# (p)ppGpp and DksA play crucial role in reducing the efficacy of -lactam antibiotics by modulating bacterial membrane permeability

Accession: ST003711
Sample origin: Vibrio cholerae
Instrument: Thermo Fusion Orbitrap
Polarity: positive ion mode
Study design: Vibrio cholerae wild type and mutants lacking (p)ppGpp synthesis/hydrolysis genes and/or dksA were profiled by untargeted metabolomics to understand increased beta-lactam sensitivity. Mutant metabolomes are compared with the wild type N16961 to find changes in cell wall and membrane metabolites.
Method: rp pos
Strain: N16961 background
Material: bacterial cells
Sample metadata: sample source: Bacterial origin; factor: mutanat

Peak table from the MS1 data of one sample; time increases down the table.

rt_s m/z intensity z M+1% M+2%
625 759.4480 1.6e4 - - -
625 121.0165 9.9e3 - - -
625 175.9852 9.5e3 - - -
625 371.7591 9.5e3 - - -
625 305.2115 9.3e3 - - -
625 109.0761 8.2e3 - - -
627 395.2405 3.7e4 - - -
627 449.3602 3.6e4 - - -
627 530.3846 2.0e4 - - -
627 652.4551 2.0e4 - - -
627 390.2850 1.9e4 - - -
627 277.2166 1.9e4 - - -
627 384.2669 1.8e4 - - -
627 625.3342 1.2e4 - - -
627 824.5219 1.1e4 - - -
629 603.5347 3.9e4 1 44 -
629 312.3261 3.4e4 - - -
629 333.1708 3.3e4 - - -
629 563.2652 3.0e4 - - -
629 393.2974 1.8e4 - - -
629 775.4214 1.1e4 - - -
629 724.5027 1.1e4 - - -
629 231.1744 1.1e4 - - -
629 384.7462 8.5e3 - - -
631 312.3625 4.3e4 - - -
631 747.5621 3.5e4 - - -
631 538.5195 3.1e4 1 40 -
631 666.4984 9.5e3 - - -
632 466.5346 4.0e4 1 35 -
632 767.6867 3.7e4 - - -
632 903.5468 3.1e4 - - -
632 471.4158 2.3e4 - - -
632 422.3031 2.0e4 - - -
632 517.4207 1.9e4 - - -
632 732.5187 1.2e4 - - -
634 416.3736 4.1e4 - - -
634 457.4364 3.8e4 - - -
634 532.3846 2.0e4 - - -
634 493.3137 1.9e4 - - -
634 257.1900 1.5e4 - - -
636 447.2505 3.9e4 - - -
636 319.2242 3.7e4 - - -
636 650.4756 3.7e4 1 45 -
636 292.2846 3.6e4 - - -
636 431.1551 3.2e4 - - -
636 685.4360 3.2e4 1 55 -
636 469.3289 3.0e4 - - -
636 415.1825 2.7e4 - - -
636 413.2664 2.4e4 - - -
636 414.4305 1.8e4 - - -
636 559.5174 1.8e4 - - -
636 648.4593 1.4e4 - - -
636 649.4638 1.2e4 - - -
636 401.1671 1.1e4 - - -
636 301.2165 1.1e4 - - -
638 580.4448 4.1e4 1 29 -
638 553.3898 4.1e4 - - -
638 651.5673 3.3e4 1 45 -
638 360.3238 2.4e4 - - -
638 425.3623 1.2e4 - - -
638 331.2843 9.9e3 - - -
638 206.1023 8.9e3 - - -
638 467.2769 8.4e3 - - -
639 575.4897 3.3e4 - - -
639 369.2314 2.4e4 - - -
639 506.1966 1.9e4 - - -
639 558.4631 1.8e4 - - -
639 245.0508 1.3e4 - - -
639 205.1951 1.3e4 - - -
639 285.2214 1.1e4 - - -
639 75.0442 9.4e3 - - -
641 253.2164 2.9e4 - - -
641 336.3109 2.5e4 - - -
643 443.2052 4.2e4 - - -
643 307.1905 3.8e4 - - -
643 329.1724 3.8e4 - - -
643 445.2229 2.8e4 - - -
643 364.7253 1.3e4 - - -
643 71.0857 1.3e4 - - -
643 341.2665 1.2e4 - - -
643 149.0026 8.1e3 - - -
645 543.3787 2.3e4 - - -
645 693.3177 1.9e4 - - -
645 683.7162 1.8e4 - - -
645 788.4151 1.1e4 - - -
645 267.2684 1.1e4 - - -
645 753.5225 1.0e4 - - -
645 717.4674 1.0e4 - - -
646 440.2773 3.5e4 - - -
646 323.2194 3.3e4 - - -
646 460.2939 3.2e4 - - -
646 363.3105 2.6e4 - - -
646 314.2771 1.5e4 - - -
646 722.9893 1.1e4 - - -
646 356.7329 1.0e4 - - -
646 256.2352 8.8e3 - - -
648 371.7089 4.2e4 2 46 -
648 504.3203 2.6e4 - - -
648 373.7627 2.3e4 2 55 -
648 707.4645 2.2e4 2 90 -
648 409.3290 1.8e4 - - -
648 694.4567 1.3e4 2 110 -
648 732.4561 1.0e4 - - -
648 723.9691 9.6e3 - - -
650 701.9927 1.1e4 - - -
650 372.3192 7.6e3 - - -
652 200.2009 2.7e4 - - -
652 575.2838 2.1e4 - - -
652 384.7462 1.5e4 - - -
652 373.7246 1.4e4 - - -
652 175.9852 7.8e3 - - -
654 414.3214 3.1e4 - - -
654 282.2792 2.9e4 - - -
654 573.4000 2.5e4 - - -
654 460.7996 2.1e4 - - -
654 443.2979 1.6e4 - - -
654 722.1674 1.3e4 - - -
654 223.2056 1.0e4 - - -
654 247.2056 9.4e3 - - -
654 678.5067 9.2e3 - - -
655 358.7010 2.9e4 - - -
655 369.7497 2.2e4 2 49 -
655 445.1706 1.7e4 - - -
655 429.1984 1.5e4 - - -
655 102.0996 1.1e4 - - -
655 734.8567 1.0e4 3 143 -
655 776.5514 1.0e4 - - -
655 882.5696 9.7e3 - - -
655 273.2425 9.5e3 - - -
657 342.7262 4.5e4 2 43 -
657 129.0303 3.5e4 - - -
657 752.5200 2.5e4 - - -
657 588.5016 1.6e4 - - -
657 737.1768 1.1e4 - - -
657 732.5178 1.1e4 - - -
657 385.7245 1.0e4 - - -
659 560.4707 2.1e4 - - -
659 673.4806 1.6e4 - - -
659 793.5778 1.1e4 - - -
659 726.5043 9.9e3 - - -
659 563.5032 9.3e3 - - -
661 693.4775 3.8e4 1 29 -
661 407.3374 3.6e4 - - -
661 186.0042 3.3e4 - - -
661 583.4416 3.3e4 - - -
661 168.9776 2.2e4 - - -
661 627.4673 2.1e4 - - -
661 582.5086 2.1e4 - - -
663 539.4151 4.1e4 - - -
663 614.5724 2.0e4 1 41 -
663 478.2932 1.7e4 - - -
663 255.0588 9.4e3 - - -
664 446.3840 3.5e4 - - -
664 463.2365 2.9e4 - - -
664 369.3001 1.9e4 - - -
664 458.2324 1.6e4 - - -
666 895.7029 2.9e4 - - -
666 352.3212 2.7e4 - - -
666 382.4405 1.7e4 - - -
666 721.5585 1.6e4 - - -
666 449.2850 1.5e4 - - -
666 271.2056 1.2e4 - - -
666 524.5399 9.0e3 - - -
666 195.1744 7.6e3 - - -
668 535.8958 4.5e4 2 80 -
668 551.8708 3.9e4 2 56 -
668 587.4652 3.0e4 - - -
668 553.3688 1.8e4 - - -
668 316.3092 1.4e4 - - -
670 319.2845 3.2e4 - - -
670 690.6760 1.4e4 - - -
670 496.5093 1.2e4 - - -
671 247.2057 2.6e4 - - -
671 690.7208 2.2e4 - - -
671 357.7455 1.6e4 - - -
671 273.2214 1.3e4 - - -
671 708.4734 1.0e4 2 94 -
673 522.3561 2.3e4 - - -
673 690.7371 1.7e4 - - -
673 339.2895 1.6e4 - - -
675 685.7103 4.2e4 - - -
675 695.3533 4.1e4 - - -
675 717.4675 4.1e4 2 77 -
675 658.4410 2.6e4 - - -
675 283.2031 2.0e4 - - -
675 686.7037 1.7e4 - - -
675 696.3676 1.7e4 - - -
675 357.7404 1.5e4 2 65 -
675 677.4962 1.4e4 - - -
675 728.4641 1.4e4 - - -
675 718.9681 1.1e4 - - -
675 682.4567 9.3e3 - - -
675 172.7505 8.5e3 - - -
677 449.2664 4.1e4 - - -
677 678.4713 3.9e4 - - -
677 690.2829 2.3e4 1 43 -
677 337.7071 1.8e4 2 56 -
677 366.7272 1.3e4 - - -
677 790.4306 1.1e4 - - -
677 372.2186 7.0e3 - - -
